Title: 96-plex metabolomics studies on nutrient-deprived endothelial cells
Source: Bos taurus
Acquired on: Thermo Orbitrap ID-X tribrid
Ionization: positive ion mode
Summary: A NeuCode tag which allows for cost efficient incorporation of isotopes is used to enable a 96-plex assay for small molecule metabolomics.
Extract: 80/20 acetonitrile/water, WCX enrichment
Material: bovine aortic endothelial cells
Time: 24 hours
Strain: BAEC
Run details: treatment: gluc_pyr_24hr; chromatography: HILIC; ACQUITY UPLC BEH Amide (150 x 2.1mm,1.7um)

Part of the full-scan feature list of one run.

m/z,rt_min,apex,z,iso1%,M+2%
281.274,12.84,3.7e5,-,-,-
280.250,12.84,3.7e5,-,-,-
283.278,12.84,2.4e5,2,23,-
280.260,12.84,1.9e5,1,29,-
277.319,12.84,1.7e5,-,-,-
277.271,12.84,1.6e5,-,-,-
284.283,12.84,1.6e5,-,-,-
283.286,12.84,1.4e5,-,-,-
282.262,12.84,1.4e5,-,-,-
285.283,12.84,1.4e5,-,-,-
281.324,12.84,1.3e5,-,-,-
285.324,12.84,1.2e5,-,-,-
281.265,12.84,1.0e5,-,-,-
279.244,12.84,9.8e4,-,-,-
218.210,12.85,1.5e5,-,-,-
214.225,12.85,1.3e5,-,-,-
215.194,12.85,1.2e5,-,-,-
257.196,12.85,9.6e5,2,30,-
254.306,12.85,9.5e5,-,-,-
260.215,12.85,8.0e5,2,33,-
254.812,12.85,6.0e5,-,-,-
258.208,12.85,2.3e5,-,-,-
258.213,12.85,1.7e5,-,-,-
253.768,12.85,1.4e5,-,-,-
250.285,12.85,1.1e5,-,-,-
260.219,12.85,1.1e5,-,-,-
259.188,12.85,1.0e5,-,-,-
283.226,12.86,1.8e5,2,52,-
280.261,12.86,1.6e5,-,-,-
277.247,12.86,1.4e5,-,-,-
285.288,12.86,1.2e5,-,-,-
284.321,12.86,1.2e5,-,-,-
279.227,12.86,1.1e5,-,-,-
212.116,12.88,6.2e5,-,-,-
210.227,12.88,1.5e5,-,-,-
219.205,12.88,1.3e5,-,-,-
251.287,12.88,5.6e5,-,-,-
259.236,12.88,5.4e5,-,-,-
249.778,12.88,4.3e5,2,30,-
251.798,12.88,4.1e5,-,-,-
258.224,12.88,4.0e5,-,-,-
260.243,12.88,3.5e5,-,-,-
254.808,12.88,3.0e5,-,-,-
259.239,12.88,1.6e5,-,-,-
258.734,12.88,1.6e5,-,-,-
258.698,12.88,1.5e5,-,-,-
251.261,12.88,1.3e5,-,-,-
280.232,12.89,6.2e5,-,-,-
282.245,12.89,6.0e5,-,-,-
281.253,12.89,4.3e5,-,-,-
283.720,12.89,3.5e5,-,-,-
284.726,12.89,3.5e5,-,-,-
283.227,12.89,2.5e5,-,-,-
283.315,12.89,1.7e5,-,-,-
280.231,12.89,1.5e5,-,-,-
282.242,12.89,1.3e5,-,-,-
211.215,12.91,8.1e5,-,-,-
210.224,12.91,1.9e5,-,-,-
217.266,12.91,1.5e5,-,-,-
215.210,12.91,1.1e5,-,-,-
255.203,12.91,4.5e5,2,48,-
259.270,12.91,2.7e5,-,-,-
256.717,12.91,1.7e5,-,-,-
256.809,12.91,1.7e5,-,-,-
260.262,12.91,1.6e5,-,-,-
259.689,12.91,1.2e5,-,-,-
254.281,12.91,1.2e5,-,-,-
284.269,12.92,5.8e5,-,-,-
286.261,12.92,5.4e5,-,-,-
284.247,12.92,3.4e5,-,-,-
283.723,12.92,2.9e5,-,-,-
278.224,12.92,1.6e5,-,-,-
283.220,12.92,1.4e5,-,-,-
284.275,12.92,1.2e5,-,-,-
279.219,12.92,1.1e5,-,-,-
286.292,12.92,1.0e5,-,-,-
259.800,12.93,2.3e5,-,-,-
249.829,12.93,1.8e5,-,-,-
256.801,12.93,1.7e5,-,-,-
252.265,12.93,1.6e5,-,-,-
254.767,12.93,1.4e5,-,-,-
252.272,12.93,1.4e5,-,-,-
286.260,12.94,7.1e5,-,-,-
285.268,12.94,5.1e5,1,25,-
282.256,12.94,4.2e5,-,-,-
283.262,12.94,2.5e5,-,-,-
282.268,12.94,2.3e5,-,-,-
278.218,12.94,1.6e5,-,-,-
278.216,12.94,1.6e5,-,-,-
284.262,12.94,1.5e5,-,-,-
285.259,12.94,1.3e5,-,-,-
286.265,12.94,1.3e5,-,-,-
278.213,12.94,1.2e5,-,-,-
286.222,12.94,1.2e5,-,-,-
284.280,12.94,1.1e5,-,-,-
277.210,12.94,1.0e5,-,-,-
257.805,12.96,2.9e5,-,-,-
285.254,12.96,7.6e5,1,22,-
280.297,12.96,3.1e5,2,19,-
277.277,12.96,2.3e5,2,31,-
286.295,12.96,1.9e5,-,-,-
285.283,12.96,1.8e5,-,-,-
278.287,12.96,1.0e5,-,-,-
285.266,12.96,9.7e4,-,-,-
253.259,12.98,8.1e5,-,-,-
255.284,12.98,5.6e5,2,19,-
260.805,12.98,4.9e5,-,-,-
254.265,12.98,4.8e5,1,23,-
255.266,12.98,4.3e5,-,-,-
257.793,12.98,3.8e5,-,-,-
258.293,12.98,3.6e5,-,-,-
252.256,12.98,3.5e5,2,41,-
255.281,12.98,2.6e5,2,41,-
251.242,12.98,2.6e5,-,-,-
257.278,12.98,2.5e5,-,-,-
254.732,12.98,2.5e5,-,-,-
260.806,12.98,2.3e5,-,-,-
254.783,12.98,1.4e5,-,-,-
250.289,12.98,1.4e5,-,-,-
253.767,12.98,1.3e5,-,-,-
252.274,12.98,1.1e5,-,-,-
284.269,12.98,5.3e5,1,25,24
283.241,12.98,4.3e5,-,-,-
282.279,12.98,1.3e5,-,-,-
284.253,12.98,1.1e5,-,-,-
256.273,12.99,5.1e5,-,-,-
253.761,12.99,4.8e5,-,-,-
255.738,12.99,3.1e5,2,26,-
252.758,12.99,2.4e5,-,-,-
254.824,12.99,1.4e5,-,-,-
252.253,12.99,1.3e5,-,-,-
251.273,12.99,1.1e5,-,-,-
280.323,12.99,9.7e4,-,-,-
250.772,13.01,9.0e5,2,34,-
249.264,13.01,7.1e5,-,-,-
250.784,13.01,5.1e5,-,-,-
251.286,13.01,3.7e5,-,-,-
256.781,13.01,3.3e5,2,36,-
259.804,13.01,3.2e5,-,-,-
255.322,13.01,3.1e5,-,-,-
258.284,13.01,2.6e5,-,-,-
251.296,13.01,1.9e5,-,-,-
285.785,13.01,1.0e5,-,-,-
255.246,13.03,2.9e5,-,-,-
259.269,13.03,1.8e5,-,-,-
255.740,13.03,1.7e5,-,-,-
250.783,13.03,1.2e5,-,-,-
283.295,13.03,2.7e5,1,16,-
284.782,13.03,1.3e5,-,-,-
283.301,13.03,1.2e5,-,-,-
286.232,13.03,1.0e5,-,-,-
254.812,13.05,3.9e5,-,-,-
258.786,13.05,2.9e5,2,32,-
254.805,13.05,2.5e5,2,35,-
252.301,13.05,2.3e5,-,-,-
257.797,13.05,2.1e5,-,-,-
251.779,13.05,2.0e5,2,42,-
257.295,13.05,1.9e5,-,-,-
249.746,13.05,1.3e5,-,-,-
275.817,13.05,2.0e5,-,-,-
284.286,13.05,1.7e5,-,-,-
286.294,13.05,1.3e5,-,-,-
284.775,13.05,1.2e5,-,-,-
281.294,13.05,1.0e5,-,-,-
282.202,13.05,9.7e4,2,45,-
259.270,13.06,6.6e5,-,-,-
253.268,13.06,1.8e5,-,-,-
253.806,13.06,1.8e5,-,-,-
258.698,13.06,1.3e5,-,-,-
251.248,13.06,1.3e5,-,-,-
251.298,13.06,1.2e5,-,-,-
251.795,13.06,1.1e5,-,-,-
285.192,13.06,2.1e5,-,-,-
256.776,13.08,7.6e5,-,-,-
257.290,13.08,7.4e5,-,-,-
254.265,13.08,6.7e5,2,52,-
257.281,13.08,6.5e5,2,34,-
255.770,13.08,5.8e5,-,-,-
257.284,13.08,5.5e5,2,39,-
257.781,13.08,4.5e5,-,-,-
251.753,13.08,1.4e5,2,52,-
252.296,13.08,1.2e5,-,-,-
251.231,13.08,1.2e5,-,-,-
285.289,13.08,1.6e5,-,-,-
285.308,13.08,1.4e5,-,-,-
281.308,13.08,9.6e4,-,-,-
251.292,13.10,1.5e5,-,-,-
250.790,13.10,1.3e5,-,-,-
260.812,13.10,1.1e5,-,-,-
250.269,13.10,1.1e5,-,-,-
250.279,13.10,1.0e5,-,-,-
285.191,13.10,6.1e5,-,-,-
286.198,13.10,5.0e5,-,-,-
284.170,13.10,3.1e5,-,-,-
276.699,13.10,1.4e5,1,21,-
279.256,13.10,1.1e5,-,-,-
276.284,13.10,9.8e4,-,-,-
253.305,13.11,1.9e5,-,-,-
259.799,13.11,1.4e5,-,-,-
251.796,13.11,1.3e5,-,-,-
251.242,13.11,1.2e5,-,-,-
256.199,13.11,1.0e5,-,-,-
252.306,13.11,9.8e4,-,-,-
283.301,13.11,8.2e5,-,-,-
285.173,13.11,2.6e5,-,-,-
285.179,13.11,2.4e5,-,-,-
281.826,13.11,1.6e5,-,-,-
278.310,13.11,9.9e4,-,-,-
258.280,13.13,2.5e5,-,-,-
253.307,13.13,1.3e5,-,-,-
253.818,13.13,1.2e5,-,-,-
250.799,13.13,1.1e5,-,-,-
259.806,13.15,2.2e5,-,-,-
251.279,13.15,1.9e5,-,-,-
252.760,13.15,1.7e5,-,-,-
252.302,13.15,1.6e5,-,-,-
257.277,13.15,1.3e5,-,-,-
256.271,13.15,1.1e5,-,-,-
251.298,13.15,1.1e5,-,-,-
249.789,13.15,1.0e5,-,-,-
285.308,13.15,1.8e5,-,-,-
279.300,13.15,1.0e5,-,-,-
259.792,13.17,8.1e5,-,-,-
256.277,13.17,7.6e5,-,-,-
258.300,13.17,7.2e5,-,-,-
258.801,13.17,6.3e5,-,-,-
260.795,13.17,4.2e5,-,-,-
254.226,13.17,4.0e5,2,34,-
258.789,13.17,3.6e5,-,-,-
255.232,13.17,3.6e5,2,37,-
254.314,13.17,2.4e5,-,-,-
282.275,13.17,1.5e5,-,-,-
276.772,13.17,1.3e5,-,-,-
283.728,13.17,1.2e5,-,-,-
282.726,13.17,1.1e5,-,-,-
256.773,13.18,8.3e5,2,22,-
258.786,13.18,7.7e5,-,-,-
250.775,13.18,6.8e5,2,28,-
251.781,13.18,6.8e5,2,29,-
255.774,13.18,6.6e5,-,-,-
257.780,13.18,6.5e5,-,-,-
249.273,13.18,6.0e5,-,-,-
249.774,13.18,5.2e5,-,-,-
253.286,13.18,3.7e5,-,-,-
251.289,13.18,3.3e5,-,-,-
253.311,13.18,3.3e5,-,-,-
251.784,13.18,3.1e5,-,-,-
252.280,13.18,2.2e5,-,-,-
251.274,13.18,2.0e5,-,-,-
250.219,13.18,1.6e5,2,32,-
251.226,13.18,1.4e5,-,-,-
257.772,13.18,1.4e5,-,-,-
251.285,13.18,1.0e5,-,-,-
286.302,13.18,3.0e5,-,-,-
285.217,13.18,2.6e5,2,20,-
282.710,13.18,2.4e5,-,-,-
286.223,13.18,2.0e5,-,-,-
283.281,13.18,1.5e5,-,-,-
282.224,13.18,1.5e5,-,-,-
278.320,13.18,1.4e5,-,-,-
279.314,13.18,1.3e5,-,-,-
284.291,13.18,1.2e5,-,-,-
281.309,13.18,1.2e5,-,-,-
285.238,13.18,9.6e4,-,-,-
258.273,13.20,4.4e5,-,-,-
256.248,13.20,3.7e5,-,-,-
258.238,13.20,3.2e5,-,-,-
254.266,13.20,3.0e5,-,-,-
256.760,13.20,1.7e5,-,-,-
259.800,13.20,1.7e5,-,-,-
251.254,13.20,1.5e5,-,-,-
250.229,13.20,1.4e5,-,-,-
256.280,13.20,1.1e5,-,-,-
280.709,13.20,4.9e5,2,28,-
284.719,13.20,2.2e5,1,25,-
285.182,13.20,1.9e5,-,-,-
284.308,13.20,1.5e5,-,-,-
276.780,13.20,1.5e5,-,-,-
279.799,13.20,1.1e5,-,-,-
284.774,13.20,1.1e5,-,-,-
250.751,13.22,1.6e5,-,-,-
249.778,13.22,1.3e5,-,-,-
259.262,13.22,1.2e5,-,-,-
254.758,13.22,1.1e5,-,-,-
249.775,13.22,1.1e5,-,-,-
282.710,13.22,3.4e5,-,-,-
281.716,13.22,1.8e5,-,-,-
285.779,13.22,1.3e5,-,-,-
250.677,13.24,8.5e5,-,-,-
250.211,13.24,6.5e5,2,25,-
251.719,13.24,5.1e5,-,-,-
254.702,13.24,4.9e5,-,-,-
256.305,13.24,2.6e5,-,-,-
255.228,13.24,2.6e5,-,-,-
251.233,13.24,2.6e5,2,42,-
251.735,13.24,2.3e5,2,49,-
250.288,13.24,1.6e5,-,-,-
255.708,13.24,1.6e5,-,-,-
253.229,13.24,1.4e5,-,-,-
252.187,13.24,1.4e5,-,-,-
253.698,13.24,1.3e5,-,-,-
257.261,13.24,1.2e5,-,-,-
252.792,13.24,1.1e5,-,-,-
256.326,13.24,1.1e5,-,-,-
279.187,13.24,8.3e5,2,22,-
281.703,13.24,8.3e5,-,-,-
278.685,13.24,4.1e5,-,-,-
280.698,13.24,2.2e5,-,-,-
279.193,13.24,1.6e5,2,44,-
280.195,13.24,1.4e5,-,-,-
280.199,13.24,1.3e5,-,-,-
252.689,13.25,5.2e5,-,-,-
251.292,13.25,2.4e5,-,-,-
250.175,13.25,2.3e5,-,-,-
254.308,13.25,1.8e5,-,-,-
251.231,13.25,1.7e5,-,-,-
249.706,13.25,1.6e5,-,-,-
254.747,13.25,1.5e5,-,-,-
254.219,13.25,1.3e5,-,-,-
255.276,13.25,1.2e5,-,-,-
250.730,13.25,1.2e5,-,-,-
277.228,13.25,2.3e5,-,-,-
279.249,13.25,2.2e5,-,-,-
278.240,13.25,2.1e5,-,-,-
277.237,13.25,2.0e5,-,-,-
278.238,13.25,1.2e5,-,-,-
277.234,13.25,1.1e5,-,-,-
278.280,13.25,9.7e4,-,-,-
259.270,13.27,4.2e5,-,-,-
255.251,13.27,3.7e5,1,22,-
257.290,13.27,2.7e5,-,-,-
255.140,13.27,1.9e5,-,-,-
258.288,13.27,1.4e5,-,-,-
254.267,13.27,1.3e5,-,-,-
258.769,13.27,1.3e5,-,-,-
249.786,13.27,1.2e5,-,-,-
284.280,13.27,4.5e5,-,-,-
282.211,13.27,2.4e5,-,-,-
279.240,13.27,1.9e5,-,-,-
277.286,13.27,1.3e5,-,-,-
279.243,13.27,1.1e5,-,-,-
285.214,13.27,9.7e4,-,-,-
256.275,13.29,1.4e5,-,-,-
253.801,13.29,1.2e5,-,-,-
260.693,13.29,1.1e5,-,-,-
285.283,13.29,3.2e5,-,-,-
282.279,13.29,2.7e5,-,-,-
277.289,13.29,1.4e5,-,-,-
282.260,13.29,1.1e5,-,-,-
253.298,13.31,7.5e5,2,29,-
251.289,13.31,2.2e5,-,-,-
252.698,13.31,1.9e5,-,-,-
252.292,13.31,1.4e5,-,-,-
253.753,13.31,1.3e5,-,-,-
258.212,13.31,1.1e5,-,-,-
253.251,13.31,1.0e5,-,-,-
252.267,13.31,1.0e5,-,-,-
283.222,13.31,6.5e5,1,28,-
284.730,13.31,4.5e5,-,-,-
286.283,13.31,1.1e5,-,-,-
344.418,13.32,3.2e5,-,-,-
343.264,13.32,1.2e5,-,-,-
340.304,13.32,1.0e5,-,-,-
347.777,13.32,9.7e4,-,-,-
258.701,13.34,7.0e5,-,-,-
257.194,13.34,6.4e5,-,-,-
257.196,13.34,4.4e5,-,-,-
260.211,13.34,3.6e5,-,-,-
250.789,13.34,3.2e5,-,-,-
256.329,13.34,1.9e5,-,-,-
250.787,13.34,1.8e5,-,-,-
285.702,13.34,2.9e5,-,-,-
277.276,13.34,1.0e5,-,-,-
281.235,13.34,9.6e4,-,-,-
339.391,13.35,1.7e5,1,31,-
250.250,13.37,4.9e5,1,17,24
249.746,13.37,4.7e5,-,-,-
259.270,13.37,3.6e5,-,-,-
250.752,13.37,2.6e5,2,32,-
253.258,13.37,2.5e5,-,-,-
260.250,13.37,2.4e5,-,-,-
251.753,13.37,2.0e5,-,-,-
256.187,13.37,1.9e5,-,-,-
260.748,13.37,1.9e5,-,-,-
257.701,13.37,1.7e5,-,-,-
257.327,13.37,1.5e5,-,-,-
256.327,13.37,1.4e5,-,-,-
249.751,13.37,1.3e5,-,-,-
285.691,13.37,4.3e5,-,-,-
277.246,13.37,3.4e5,-,-,-
276.239,13.37,2.9e5,-,-,-
285.697,13.37,2.7e5,-,-,-
283.268,13.37,1.6e5,-,-,-
276.242,13.37,1.2e5,-,-,-
278.754,13.37,1.1e5,-,-,-
260.246,13.39,2.7e5,-,-,-
251.248,13.39,1.5e5,-,-,-
250.705,13.39,1.0e5,2,53,-
286.286,13.39,2.7e5,-,-,-
284.174,13.39,1.8e5,-,-,-
